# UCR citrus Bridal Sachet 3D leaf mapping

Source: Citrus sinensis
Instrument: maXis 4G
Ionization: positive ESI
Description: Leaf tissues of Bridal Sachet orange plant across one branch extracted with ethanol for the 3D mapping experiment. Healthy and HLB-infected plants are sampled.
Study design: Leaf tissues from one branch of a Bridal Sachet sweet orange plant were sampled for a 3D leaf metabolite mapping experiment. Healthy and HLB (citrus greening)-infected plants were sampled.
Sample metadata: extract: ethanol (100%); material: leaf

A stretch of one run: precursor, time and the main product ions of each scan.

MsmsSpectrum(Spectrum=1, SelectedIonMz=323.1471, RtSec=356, mzs=[149.0041, 212.9826, 228.1192, 246.0385, 246.1808, 282.8845, 305.1733, 314.9707, 321.1157, 323.1456], intensities=[10, 9, 10, 12, 9, 13, 8, 7, 10, 100])

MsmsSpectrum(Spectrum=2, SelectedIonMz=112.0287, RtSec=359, mzs=[84.0151, 88.0228, 90.0154, 90.9468, 93.0207, 93.9281, 97.0276, 98.0032, 99.0220, 100.0334, 103.0185, 107.0128, 112.0277], intensities=[24, 7, 15, 9, 58, 8, 15, 13, 12, 9, 14, 12, 100])

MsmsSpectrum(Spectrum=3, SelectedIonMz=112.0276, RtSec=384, mzs=[93.0195, 99.0210, 100.0133, 106.0149, 107.0163, 109.0189, 112.0283], intensities=[100, 41, 9, 10, 5, 21, 77])

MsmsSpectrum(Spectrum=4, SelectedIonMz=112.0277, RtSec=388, mzs=[84.0138, 93.0213, 98.0089, 108.0134, 108.9588, 108.9933, 112.0279], intensities=[18, 44, 21, 11, 8, 6, 100])

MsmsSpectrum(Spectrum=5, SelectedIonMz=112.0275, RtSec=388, mzs=[93.0230, 96.9431, 97.0561, 102.0264, 106.0144, 109.0178, 112.0281], intensities=[61, 5, 12, 14, 17, 20, 100])

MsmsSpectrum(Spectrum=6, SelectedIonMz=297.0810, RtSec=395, mzs=[158.9624, 159.9466, 176.0923, 181.1216, 186.9232, 192.9644, 198.9676, 209.0070, 225.0458, 235.1275, 245.9270, 255.8047, 266.0125, 275.9771, 281.0478, 282.0561, 283.0302, 285.0131], intensities=[24, 20, 20, 20, 20, 21, 18, 26, 18, 19, 27, 24, 21, 26, 67, 67, 100, 18])

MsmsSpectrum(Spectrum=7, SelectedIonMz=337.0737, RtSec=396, mzs=[142.9981, 169.0203, 223.0520, 246.7205, 251.9572, 262.9996, 335.1468, 337.0754], intensities=[6, 4, 6, 7, 4, 4, 5, 100])

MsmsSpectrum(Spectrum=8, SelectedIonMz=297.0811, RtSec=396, mzs=[139.0724, 161.9612, 195.1754, 207.0225, 210.9892, 222.9561, 225.0398, 250.9185, 267.0040, 281.0488, 283.0314, 284.0307, 297.0824], intensities=[37, 33, 27, 19, 26, 38, 100, 21, 79, 51, 72, 16, 21])

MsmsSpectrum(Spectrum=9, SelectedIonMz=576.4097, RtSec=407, mzs=[157.1049, 163.1093, 209.0458, 221.1049, 247.1285, 250.9375, 273.1147, 277.1877, 289.0236, 322.2395, 376.9330, 447.2547, 492.7792, 528.4958, 546.5109, 547.5140, 559.3846, 576.4073], intensities=[9, 11, 9, 10, 9, 11, 9, 10, 11, 9, 14, 9, 9, 14, 10, 13, 21, 100])

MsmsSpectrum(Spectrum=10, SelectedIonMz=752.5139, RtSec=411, mzs=[131.0000, 162.9311, 177.1051, 221.1298, 265.1777, 277.2100, 278.2175, 366.2828, 379.1755, 421.2274, 453.0165, 529.9994, 589.3620, 601.8453, 647.4279, 709.0342, 735.4805, 752.5136], intensities=[11, 14, 12, 14, 11, 22, 13, 20, 12, 12, 12, 15, 13, 11, 12, 11, 42, 100])

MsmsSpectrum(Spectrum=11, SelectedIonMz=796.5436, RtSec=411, mzs=[89.0588, 113.0618, 216.9236, 234.0873, 277.2230, 278.7871, 301.0400, 336.1274, 377.1964, 566.6490, 585.4120, 709.4515, 712.8334, 717.5227, 724.8122, 733.9360, 780.5190, 796.5388], intensities=[23, 30, 15, 16, 16, 16, 19, 18, 20, 23, 30, 28, 21, 23, 21, 15, 36, 100])

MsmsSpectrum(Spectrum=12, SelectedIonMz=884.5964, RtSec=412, mzs=[89.0580, 133.0768, 173.0978, 221.1312, 222.1474, 259.2097, 312.9221, 396.4101, 397.2331, 421.1926, 421.2391, 453.9330, 542.3596, 568.7902, 740.1926, 867.5535, 868.5749, 884.5878], intensities=[12, 12, 11, 9, 10, 9, 13, 11, 10, 10, 10, 10, 11, 11, 10, 11, 13, 100])

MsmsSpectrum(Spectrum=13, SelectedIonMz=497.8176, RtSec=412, mzs=[89.0602, 133.0844, 144.0762, 155.1007, 177.1112, 210.1159, 221.1356, 233.0689, 243.1494, 254.1547, 259.1965, 283.1723, 348.2244, 437.2352, 478.3150, 481.2663, 489.3061, 489.8103], intensities=[100, 88, 55, 36, 36, 25, 47, 27, 56, 23, 37, 31, 24, 45, 30, 30, 30, 35])

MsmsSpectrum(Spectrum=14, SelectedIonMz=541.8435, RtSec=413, mzs=[89.0595, 133.0866, 134.0916, 146.0929, 147.0803, 177.1121, 188.1030, 221.1398, 232.1276, 243.1217, 254.1423, 276.1541, 303.2405, 498.4851, 507.5025, 533.3284, 534.3282, 541.8455], intensities=[100, 43, 16, 18, 22, 63, 29, 24, 26, 16, 28, 25, 25, 18, 24, 20, 19, 17])

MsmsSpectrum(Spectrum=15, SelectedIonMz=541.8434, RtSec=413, mzs=[89.0598, 133.0861, 134.0890, 177.1126, 199.1278, 210.1185, 232.1302, 243.1571, 326.2077, 348.2189, 459.2821, 481.2651, 503.3079, 522.3360, 531.3626, 533.3307, 533.8264, 539.3003], intensities=[98, 100, 31, 69, 29, 31, 46, 43, 31, 25, 23, 19, 31, 26, 23, 20, 33, 19])

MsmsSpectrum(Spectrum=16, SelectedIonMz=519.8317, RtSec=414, mzs=[80.9478, 89.0590, 133.0825, 177.1057, 188.1071, 196.1431, 199.1253, 221.1380, 232.1294, 259.2091, 280.1535, 309.1858, 392.7457, 479.8737, 481.2560, 509.3402, 511.3127, 511.8215], intensities=[25, 100, 100, 28, 45, 23, 70, 47, 52, 23, 24, 29, 36, 27, 32, 29, 49, 25])

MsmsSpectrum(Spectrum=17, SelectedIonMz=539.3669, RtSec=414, mzs=[89.0615, 133.0866, 147.0723, 184.0136, 191.1044, 210.1127, 230.1602, 243.1493, 254.1411, 287.6890, 432.2912, 433.2957, 498.4857, 522.3428, 525.2944, 530.8547, 533.2975, 537.3421], intensities=[23, 19, 17, 18, 20, 20, 18, 19, 34, 19, 18, 18, 18, 34, 27, 44, 23, 100])

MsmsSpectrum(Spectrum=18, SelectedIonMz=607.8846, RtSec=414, mzs=[89.0578, 133.0850, 147.0807, 166.0896, 177.1133, 188.1048, 210.1175, 276.1585, 320.1802, 422.9092, 503.2897, 569.2938, 596.8876, 597.3937, 599.8707, 600.3751, 605.9096, 607.8899], intensities=[39, 100, 18, 35, 64, 47, 25, 23, 19, 18, 18, 24, 45, 28, 41, 33, 38, 93])

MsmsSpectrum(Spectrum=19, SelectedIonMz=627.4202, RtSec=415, mzs=[89.0596, 133.0853, 177.1171, 199.0928, 221.1242, 232.1288, 254.1389, 304.9072, 305.1954, 344.2337, 434.2975, 525.2276, 540.0820, 611.4310, 621.3825, 625.3928, 625.7504, 627.4197], intensities=[19, 32, 28, 18, 14, 24, 15, 15, 14, 16, 14, 15, 13, 14, 19, 100, 18, 16])

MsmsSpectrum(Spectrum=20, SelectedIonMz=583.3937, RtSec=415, mzs=[133.0851, 144.0776, 188.1023, 191.1058, 199.0708, 220.1262, 221.1400, 233.0725, 243.1512, 345.7408, 349.2084, 431.8237, 471.3548, 521.8362, 530.1767, 567.2993, 577.8500, 581.3669], intensities=[11, 13, 10, 10, 9, 10, 9, 11, 11, 10, 10, 9, 11, 15, 10, 10, 14, 100])

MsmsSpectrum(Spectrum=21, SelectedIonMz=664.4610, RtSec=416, mzs=[147.0782, 168.1102, 177.1102, 221.8993, 233.1883, 270.9649, 277.2155, 350.9209, 439.2463, 581.2104, 583.3160, 584.5728, 602.9570, 604.4945, 605.8503, 647.4388, 648.4207, 664.4658], intensities=[9, 9, 11, 10, 12, 11, 19, 11, 9, 9, 8, 9, 11, 9, 9, 13, 9, 100])

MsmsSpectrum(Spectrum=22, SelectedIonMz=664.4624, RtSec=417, mzs=[89.0601, 133.0898, 191.1016, 233.1906, 253.1408, 254.1530, 277.2193, 279.1687, 322.2635, 397.2424, 594.3254, 606.8722, 619.7388, 647.4398, 648.4479, 660.9902, 662.3875, 664.4617], intensities=[20, 8, 8, 10, 8, 12, 11, 7, 13, 9, 13, 10, 9, 40, 8, 7, 10, 100])

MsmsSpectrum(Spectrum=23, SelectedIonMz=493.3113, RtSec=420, mzs=[124.0860, 144.0793, 249.0190, 272.9120, 309.1935, 316.9787, 336.0962, 396.9233, 398.8536, 399.1378, 411.1512, 451.8087, 453.2648, 456.2502, 474.5609, 475.0425, 488.0345, 493.3155], intensities=[10, 9, 9, 6, 7, 6, 9, 6, 7, 8, 6, 9, 6, 7, 9, 7, 6, 100])

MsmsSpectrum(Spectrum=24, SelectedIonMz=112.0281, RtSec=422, mzs=[84.0125, 93.0213, 99.0205, 106.0146, 108.0265, 112.0271], intensities=[6, 28, 25, 4, 6, 100])

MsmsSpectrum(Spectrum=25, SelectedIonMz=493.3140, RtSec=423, mzs=[87.0471, 89.0587, 131.0022, 155.1009, 186.9065, 193.9038, 217.0694, 250.9522, 260.9239, 263.1014, 288.9232, 317.1605, 349.2235, 431.8516, 433.2524, 452.5143, 486.8506, 493.3072], intensities=[9, 7, 9, 12, 12, 7, 7, 7, 7, 8, 12, 8, 8, 7, 7, 8, 12, 100])

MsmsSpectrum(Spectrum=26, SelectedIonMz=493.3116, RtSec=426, mzs=[163.1483, 199.1242, 236.9570, 244.8711, 248.9446, 270.9809, 279.0442, 360.9001, 364.9443, 389.9311, 394.0132, 399.8702, 401.0228, 404.3860, 419.9986, 479.2482, 491.2686, 493.3148], intensities=[11, 10, 8, 8, 8, 11, 9, 11, 8, 13, 8, 8, 11, 9, 8, 8, 9, 100])

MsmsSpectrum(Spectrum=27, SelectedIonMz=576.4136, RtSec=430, mzs=[89.0600, 125.0814, 132.9793, 133.0834, 147.0856, 149.0939, 150.0715, 247.9318, 277.2198, 407.3025, 485.5802, 527.0120, 527.5210, 534.0060, 559.3811, 561.3981, 565.9739, 576.4171], intensities=[12, 13, 13, 11, 11, 17, 17, 15, 29, 14, 15, 10, 14, 12, 40, 10, 11, 100])

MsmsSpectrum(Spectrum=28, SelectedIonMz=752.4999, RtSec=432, mzs=[166.0906, 177.1333, 199.0743, 217.0473, 233.1896, 294.9349, 294.9731, 349.8440, 472.7866, 482.8295, 522.8335, 543.3283, 551.3283, 624.3680, 636.8749, 650.7392, 685.4066, 736.4854], intensities=[69, 64, 87, 59, 92, 62, 56, 82, 64, 67, 62, 59, 100, 56, 69, 62, 82, 77])

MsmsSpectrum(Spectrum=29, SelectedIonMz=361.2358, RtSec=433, mzs=[158.9742, 263.9179, 273.0119, 292.8990, 320.1685, 321.1920, 340.1968, 359.1058, 359.1780, 359.2210, 361.2386], intensities=[3, 4, 4, 7, 4, 3, 4, 4, 3, 16, 100])

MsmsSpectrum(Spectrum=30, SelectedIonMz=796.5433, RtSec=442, mzs=[133.0863, 178.1215, 233.1890, 245.0471, 277.2159, 279.9379, 398.9637, 461.8030, 511.9590, 523.3080, 622.0372, 662.8885, 690.1274, 698.7241, 725.6190, 780.5233, 794.4053, 796.5532], intensities=[55, 40, 61, 19, 19, 20, 19, 28, 18, 21, 26, 21, 19, 24, 18, 19, 19, 100])

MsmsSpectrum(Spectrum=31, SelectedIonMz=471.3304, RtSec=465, mzs=[89.0587, 90.0596, 121.0629, 133.0831, 165.0915, 177.1143, 233.1920, 241.9208, 270.1466, 277.2220, 321.2432, 359.2045, 360.2141, 387.7356, 402.6597, 408.7425, 422.8776, 471.3357], intensities=[25, 11, 37, 38, 37, 20, 20, 11, 11, 24, 14, 75, 29, 11, 15, 23, 11, 100])

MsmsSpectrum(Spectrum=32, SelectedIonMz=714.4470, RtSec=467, mzs=[92.0579, 127.0323, 185.0791, 259.1142, 271.1506, 287.1451, 306.1458, 391.1907, 435.2067, 463.2681, 481.2606, 601.3032, 641.3564, 655.0757, 710.4979, 711.5135, 712.4408, 714.4476], intensities=[1, 3, 2, 2, 3, 2, 2, 2, 3, 2, 2, 2, 2, 2, 2, 4, 2, 100])

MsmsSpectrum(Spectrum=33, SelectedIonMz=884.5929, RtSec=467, mzs=[80.9465, 89.0587, 107.0733, 131.0109, 133.0838, 163.1073, 259.2091, 277.1842, 277.2123, 421.2196, 582.8105, 741.3716, 755.0289, 773.6220, 851.1727, 867.5660, 868.5610, 884.5975], intensities=[6, 8, 8, 9, 12, 8, 8, 8, 17, 7, 7, 7, 6, 7, 6, 9, 7, 100])

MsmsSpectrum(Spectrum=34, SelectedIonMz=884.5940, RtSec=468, mzs=[89.0618, 90.0617, 117.0944, 121.0623, 133.0879, 150.0655, 233.1912, 277.2231, 306.1192, 391.1897, 429.8526, 598.3020, 660.7385, 687.3240, 767.0227, 779.3260, 867.5610, 884.5952], intensities=[5, 5, 5, 6, 7, 4, 15, 8, 4, 5, 5, 5, 4, 5, 4, 4, 6, 100])

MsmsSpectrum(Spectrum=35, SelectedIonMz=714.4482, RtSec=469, mzs=[91.0738, 185.0647, 188.0650, 199.0928, 218.0706, 243.1319, 246.1188, 262.0995, 271.1543, 279.2286, 287.1484, 348.1601, 375.1922, 480.2474, 710.4968, 710.6259, 711.4614, 714.4465], intensities=[2, 2, 2, 5, 2, 2, 2, 3, 2, 2, 3, 2, 2, 2, 3, 2, 3, 100])

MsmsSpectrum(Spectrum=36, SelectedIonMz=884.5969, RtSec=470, mzs=[133.0860, 149.0954, 161.1394, 165.0892, 175.0972, 177.1255, 233.1871, 277.2160, 321.2464, 385.1811, 526.9463, 541.8627, 591.8238, 667.3686, 715.4275, 867.5536, 868.6036, 884.5926], intensities=[8, 21, 10, 15, 6, 15, 31, 30, 6, 9, 6, 6, 7, 6, 6, 6, 7, 100])

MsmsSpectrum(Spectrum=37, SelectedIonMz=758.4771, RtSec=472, mzs=[120.0871, 155.0621, 199.1060, 229.0856, 234.1926, 243.8468, 287.1400, 303.1273, 325.8445, 507.2736, 523.2768, 581.3705, 699.3929, 754.4472, 754.5471, 755.4744, 755.5422, 758.4730], intensities=[2, 3, 2, 2, 3, 3, 3, 5, 3, 2, 3, 2, 3, 3, 2, 2, 2, 100])

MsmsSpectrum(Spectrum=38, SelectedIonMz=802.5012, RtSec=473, mzs=[89.0536, 127.0341, 180.9336, 221.1334, 279.1583, 303.1399, 309.2247, 375.2071, 477.2874, 479.2506, 484.5727, 551.2925, 551.4807, 685.7117, 736.7126, 798.5571, 799.5413, 802.5015], intensities=[2, 3, 3, 3, 2, 4, 4, 2, 4, 5, 3, 3, 3, 2, 2, 12, 6, 100])

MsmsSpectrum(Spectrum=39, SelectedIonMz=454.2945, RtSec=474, mzs=[121.0938, 143.0034, 165.0944, 176.9589, 177.1061, 209.1207, 226.1121, 230.9586, 235.1203, 243.1332, 274.9064, 277.2125, 313.9003, 316.8828, 382.9712, 445.7644, 451.2338, 451.2926], intensities=[18, 16, 42, 16, 20, 17, 24, 16, 21, 14, 23, 21, 19, 20, 16, 15, 21, 100])

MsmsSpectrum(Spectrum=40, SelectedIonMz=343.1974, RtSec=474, mzs=[149.0072, 165.0893, 181.0711, 183.0788, 196.0865, 207.0548, 232.0076, 266.9430, 269.9562, 284.8433, 287.3102, 303.0523, 314.1045, 321.1969, 327.2159, 341.2541, 343.1926], intensities=[8, 10, 9, 4, 9, 4, 9, 6, 9, 9, 5, 10, 8, 11, 14, 8, 100])

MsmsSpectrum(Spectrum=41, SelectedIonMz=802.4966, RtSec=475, mzs=[177.1300, 199.0960, 253.1330, 258.9697, 278.2105, 333.1900, 375.1973, 376.1936, 392.1969, 463.2546, 516.3606, 568.3013, 584.7949, 650.2205, 798.5420, 799.3725, 799.5524, 802.4998], intensities=[4, 3, 3, 4, 3, 3, 5, 4, 3, 4, 4, 4, 3, 4, 12, 3, 5, 100])

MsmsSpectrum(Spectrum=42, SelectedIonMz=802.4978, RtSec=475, mzs=[140.0838, 143.0325, 169.0908, 221.1271, 222.1417, 243.1358, 347.1624, 375.2253, 462.8767, 464.2626, 534.9708, 551.3058, 585.7361, 697.9064, 718.9238, 798.5385, 799.5181, 802.5008], intensities=[3, 3, 3, 3, 3, 3, 5, 5, 3, 3, 3, 4, 3, 3, 4, 13, 4, 100])

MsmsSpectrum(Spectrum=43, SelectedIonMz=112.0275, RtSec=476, mzs=[84.0150, 93.0211, 96.0078, 97.0079, 97.9860, 99.0180, 100.0188, 103.0366, 110.0134, 112.0274], intensities=[18, 10, 5, 17, 9, 19, 14, 21, 13, 100])

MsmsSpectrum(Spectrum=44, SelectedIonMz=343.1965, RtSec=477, mzs=[140.9595, 144.9464, 195.0049, 220.9970, 240.8947, 248.9418, 256.9690, 258.0446, 273.9960, 283.2031, 285.0829, 293.8619, 301.1564, 321.1930, 325.2501, 327.1854, 343.1960], intensities=[8, 9, 10, 10, 11, 7, 7, 6, 12, 6, 5, 6, 13, 9, 15, 10, 100])

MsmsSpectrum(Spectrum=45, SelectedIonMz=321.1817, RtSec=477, mzs=[125.9423, 152.1192, 159.0682, 181.0377, 188.1137, 207.0567, 219.1794, 247.0030, 248.9686, 266.1237, 277.0974, 279.0193, 279.1406, 282.1488, 293.9068, 294.2453, 297.8286, 321.1830], intensities=[16, 10, 14, 11, 11, 10, 11, 20, 14, 13, 8, 17, 10, 7, 11, 6, 11, 100])

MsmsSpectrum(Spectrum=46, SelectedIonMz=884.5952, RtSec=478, mzs=[89.0596, 133.0827, 136.0893, 150.0684, 191.1034, 231.1699, 233.1962, 277.2111, 321.2453, 428.9579, 429.2530, 453.3127, 517.0256, 667.2751, 720.7587, 778.9833, 867.5482, 884.5955], intensities=[7, 5, 4, 5, 4, 7, 11, 12, 5, 5, 5, 4, 4, 4, 4, 4, 7, 100])

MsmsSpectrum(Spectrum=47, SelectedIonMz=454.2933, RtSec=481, mzs=[87.0460, 89.0578, 121.0623, 131.0675, 146.0984, 152.0632, 167.1372, 188.1026, 199.1184, 232.1244, 233.1396, 246.1453, 318.1924, 337.6806, 413.1825, 451.2532, 451.2938, 452.2924], intensities=[35, 51, 51, 41, 51, 40, 40, 64, 35, 67, 46, 37, 37, 36, 40, 43, 100, 41])

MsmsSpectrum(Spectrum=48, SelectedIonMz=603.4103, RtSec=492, mzs=[89.0598, 133.0602, 133.0846, 192.1129, 199.1245, 209.1163, 233.1911, 255.1468, 265.1619, 277.2113, 278.2224, 309.1593, 321.2530, 322.2274, 491.2814, 528.6591, 539.0218, 603.4147], intensities=[10, 10, 50, 16, 13, 19, 29, 9, 16, 37, 16, 12, 10, 9, 19, 10, 11, 100])

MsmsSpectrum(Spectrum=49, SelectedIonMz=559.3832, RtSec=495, mzs=[89.0611, 107.0735, 121.0615, 122.0694, 133.0833, 165.0908, 166.1081, 175.0969, 177.1123, 178.0945, 221.1371, 233.1880, 233.2105, 277.2162, 403.9627, 447.2757, 466.8897, 552.8461], intensities=[85, 23, 34, 21, 85, 32, 21, 21, 100, 20, 19, 62, 25, 35, 35, 71, 22, 22])

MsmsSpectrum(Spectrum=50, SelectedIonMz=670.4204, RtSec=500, mzs=[155.0640, 171.0596, 199.0883, 216.0905, 232.0942, 246.1104, 273.1361, 358.4245, 404.2421, 435.2083, 511.0029, 572.0331, 576.8113, 657.8470, 667.4115, 667.4672, 668.3566, 670.4199], intensities=[2, 7, 2, 2, 2, 3, 2, 2, 2, 2, 2, 2, 2, 2, 2, 4, 3, 100])

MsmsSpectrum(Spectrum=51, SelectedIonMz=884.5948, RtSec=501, mzs=[89.0602, 117.0666, 133.0871, 149.0992, 168.1311, 177.1104, 231.1951, 233.1948, 251.1645, 257.1785, 277.2148, 281.0851, 283.1826, 529.3295, 724.9772, 817.4396, 867.5855, 884.5942], intensities=[11, 9, 18, 10, 8, 13, 8, 12, 8, 8, 13, 9, 10, 8, 8, 12, 8, 100])

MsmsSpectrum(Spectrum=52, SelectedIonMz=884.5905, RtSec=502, mzs=[89.0594, 121.0653, 133.0875, 135.0812, 149.0943, 163.1103, 176.0752, 177.1119, 201.1159, 233.1951, 234.1845, 485.2941, 501.9084, 754.1893, 757.2787, 868.5707, 882.5632, 884.5928], intensities=[31, 9, 14, 8, 9, 11, 8, 12, 8, 20, 7, 7, 8, 9, 7, 12, 11, 100])

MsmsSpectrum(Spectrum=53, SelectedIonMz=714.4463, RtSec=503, mzs=[89.0590, 155.0659, 171.0542, 199.0942, 215.0749, 255.1387, 287.1430, 331.1737, 375.2012, 383.0931, 391.1962, 392.2014, 578.2794, 710.5111, 710.9011, 711.4520, 711.5024, 714.4479], intensities=[6, 6, 5, 5, 4, 3, 3, 3, 4, 3, 4, 3, 3, 3, 4, 3, 4, 100])

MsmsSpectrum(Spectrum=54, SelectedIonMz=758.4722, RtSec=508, mzs=[107.0846, 133.0823, 177.1258, 188.0682, 215.0950, 218.1625, 243.1174, 244.1269, 259.1290, 376.2070, 435.2224, 612.7815, 738.5122, 754.5270, 755.5162, 756.4843, 756.9229, 758.4751], intensities=[3, 4, 3, 4, 5, 3, 5, 7, 4, 3, 5, 3, 3, 7, 4, 6, 3, 100])

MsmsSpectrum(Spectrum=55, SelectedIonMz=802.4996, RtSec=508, mzs=[87.0424, 121.0661, 133.0836, 199.0999, 232.0981, 316.1802, 331.1659, 375.1929, 522.8403, 526.9724, 528.8311, 567.8854, 689.4147, 744.0814, 758.7059, 798.5269, 799.5183, 802.5010], intensities=[5, 4, 6, 4, 4, 5, 6, 4, 5, 4, 3, 4, 4, 3, 4, 4, 7, 100])

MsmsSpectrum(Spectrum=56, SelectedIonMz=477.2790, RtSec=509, mzs=[89.0614, 164.1080, 166.0926, 191.0045, 214.9847, 232.1261, 303.2371, 321.2379, 342.2062, 383.0354, 411.2342, 411.7343, 419.2208, 467.2949, 475.2820, 475.3546, 475.7725, 477.2824], intensities=[12, 18, 13, 15, 15, 20, 15, 15, 16, 14, 12, 34, 24, 18, 20, 12, 51, 100])

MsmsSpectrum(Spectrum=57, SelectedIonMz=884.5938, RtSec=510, mzs=[89.0696, 90.0629, 107.0974, 147.0747, 177.1309, 221.1369, 233.1842, 277.2246, 278.2198, 313.2742, 344.2333, 420.8693, 560.9503, 665.7504, 792.9885, 867.5618, 868.5692, 884.6058], intensities=[11, 11, 13, 15, 14, 13, 14, 11, 27, 14, 10, 14, 11, 11, 10, 17, 15, 100])

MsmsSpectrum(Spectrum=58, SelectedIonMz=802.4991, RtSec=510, mzs=[133.0855, 177.1068, 227.1212, 234.1978, 243.1198, 308.1748, 331.1769, 391.1968, 436.2057, 448.2720, 463.2457, 498.7720, 616.5405, 683.1102, 781.5289, 798.5537, 799.5391, 802.5002], intensities=[5, 4, 4, 5, 4, 4, 8, 6, 5, 5, 9, 4, 5, 4, 6, 10, 6, 100])

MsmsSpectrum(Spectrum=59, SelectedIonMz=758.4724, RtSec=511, mzs=[91.0646, 149.0909, 188.0617, 218.0772, 243.1191, 262.0979, 271.1561, 285.0986, 287.1461, 303.1388, 331.1674, 419.2241, 435.2141, 583.2240, 685.4172, 754.5345, 755.4866, 758.4775], intensities=[4, 4, 4, 6, 7, 4, 5, 4, 8, 6, 4, 11, 4, 4, 5, 7, 6, 100])

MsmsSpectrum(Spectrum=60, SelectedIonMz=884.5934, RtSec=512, mzs=[133.0947, 135.0674, 149.0990, 159.1143, 165.0910, 222.8881, 233.1926, 234.1922, 255.1602, 277.2210, 278.2328, 279.0876, 460.7143, 565.8283, 761.7583, 867.5903, 869.5692, 884.6014], intensities=[11, 11, 8, 15, 10, 8, 48, 18, 8, 10, 10, 10, 11, 11, 8, 19, 16, 100])
